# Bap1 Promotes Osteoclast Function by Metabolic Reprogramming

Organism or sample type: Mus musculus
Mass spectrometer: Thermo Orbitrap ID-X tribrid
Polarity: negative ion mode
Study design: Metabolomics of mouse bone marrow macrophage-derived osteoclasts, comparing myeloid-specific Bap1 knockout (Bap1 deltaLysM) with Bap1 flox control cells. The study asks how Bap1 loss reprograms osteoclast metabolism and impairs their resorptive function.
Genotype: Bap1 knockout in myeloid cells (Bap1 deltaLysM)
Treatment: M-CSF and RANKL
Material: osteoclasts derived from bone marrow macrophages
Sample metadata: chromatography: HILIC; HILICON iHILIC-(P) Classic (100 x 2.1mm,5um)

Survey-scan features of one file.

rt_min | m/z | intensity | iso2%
0.18 | 126.905 | 3.2e4 | -
0.18 | 93.035 | 2.8e4 | -
0.18 | 74.025 | 2.3e4 | -
0.18 | 117.019 | 1.7e4 | -
0.18 | 96.960 | 1.0e4 | -
0.18 | 85.004 | 9.8e3 | -
0.18 | 114.020 | 9.2e3 | -
0.18 | 125.900 | 8.2e3 | -
0.18 | 115.040 | 7.5e3 | -
0.18 | 130.051 | 6.7e3 | -
0.18 | 125.899 | 6.6e3 | -
0.18 | 131.035 | 6.4e3 | -
0.18 | 136.040 | 6.4e3 | -
0.18 | 212.835 | 5.2e3 | -
0.18 | 71.014 | 5.1e3 | -
0.18 | 107.050 | 4.6e3 | -
0.18 | 108.045 | 4.6e3 | -
0.18 | 94.030 | 4.5e3 | -
0.18 | 110.025 | 4.4e3 | -
0.18 | 115.076 | 4.4e3 | -
0.18 | 109.029 | 4.3e3 | -
0.18 | 108.057 | 3.4e3 | -
0.18 | 127.897 | 3.3e3 | -
0.18 | 157.052 | 3.2e3 | -
0.18 | 144.066 | 3.1e3 | -
0.18 | 199.061 | 3.0e3 | -
0.18 | 150.056 | 2.9e3 | -
0.18 | 140.035 | 2.8e3 | -
0.18 | 87.020 | 2.5e3 | -
0.18 | 69.009 | 2.3e3 | -
0.18 | 99.009 | 2.3e3 | -
0.18 | 144.057 | 2.2e3 | -
0.18 | 160.040 | 2.1e3 | -
0.18 | 120.045 | 2.1e3 | -
0.18 | 138.020 | 2.1e3 | -
0.18 | 167.071 | 2.0e3 | -
0.18 | 141.056 | 1.8e3 | -
0.18 | 245.093 | 1.8e3 | -
0.18 | 97.029 | 1.8e3 | -
0.18 | 138.056 | 1.6e3 | -
0.18 | 158.036 | 1.4e3 | -
0.21 | 116.934 | 3.2e4 | -
0.21 | 93.001 | 1.7e4 | -
0.21 | 91.030 | 1.4e4 | -
0.21 | 154.947 | 1.3e4 | -
0.21 | 73.029 | 6.6e3 | -
0.21 | 124.040 | 6.3e3 | -
0.21 | 103.015 | 5.1e3 | -
0.21 | 92.022 | 5.1e3 | -
0.21 | 148.924 | 2.5e3 | -
0.21 | 169.087 | 2.4e3 | -
0.21 | 129.092 | 2.4e3 | -
0.21 | 144.045 | 2.1e3 | -
0.21 | 205.867 | 1.5e3 | -
0.21 | 203.869 | 1.4e3 | -
0.21 | 121.031 | 1.2e3 | -
0.25 | 130.087 | 1.6e4 | -
0.25 | 97.041 | 8.2e3 | -
0.25 | 135.971 | 4.6e3 | -
0.25 | 440.872 | 3.6e3 | -
0.25 | 257.925 | 3.5e3 | -
0.25 | 143.108 | 3.0e3 | -
0.25 | 120.067 | 2.4e3 | -
0.25 | 165.067 | 2.1e3 | -
0.25 | 312.823 | 2.0e3 | -
0.25 | 152.072 | 1.7e3 | -
0.25 | 139.076 | 1.6e3 | -
0.25 | 227.165 | 1.4e3 | -
0.28 | 96.977 | 2.5e4 | -
0.28 | 99.020 | 2.2e4 | -
0.28 | 99.926 | 1.4e4 | -
0.28 | 96.985 | 5.0e3 | -
0.28 | 80.975 | 1.4e3 | -
0.28 | 586.348 | 1.3e3 | -
0.31 | 336.898 | 9.2e3 | -
0.31 | 298.913 | 2.9e3 | -
0.31 | 380.905 | 2.5e3 | -
0.31 | 220.936 | 2.1e3 | -
0.31 | 169.062 | 1.5e3 | -
0.31 | 255.240 | 1.2e3 | -
0.34 | 147.030 | 5.1e3 | -
0.34 | 156.041 | 2.2e3 | -
0.34 | 117.030 | 1.7e3 | -
0.34 | 131.091 | 1.2e3 | -
0.37 | 95.980 | 3.9e4 | -
0.37 | 154.947 | 2.6e4 | -
0.37 | 87.009 | 1.4e4 | -
0.37 | 82.041 | 7.6e3 | -
0.37 | 113.024 | 3.8e3 | -
0.37 | 146.046 | 3.4e3 | -
0.37 | 158.082 | 2.3e3 | -
0.37 | 358.879 | 2.3e3 | -
0.37 | 137.061 | 1.8e3 | -
0.37 | 231.087 | 1.7e3 | -
0.37 | 194.940 | 1.6e3 | -
0.37 | 157.062 | 1.2e3 | -
0.37 | 94.005 | 1.2e3 | -
0.44 | 97.066 | 2.6e3 | -
0.44 | 255.226 | 2.5e3 | -
0.44 | 173.957 | 2.2e3 | -
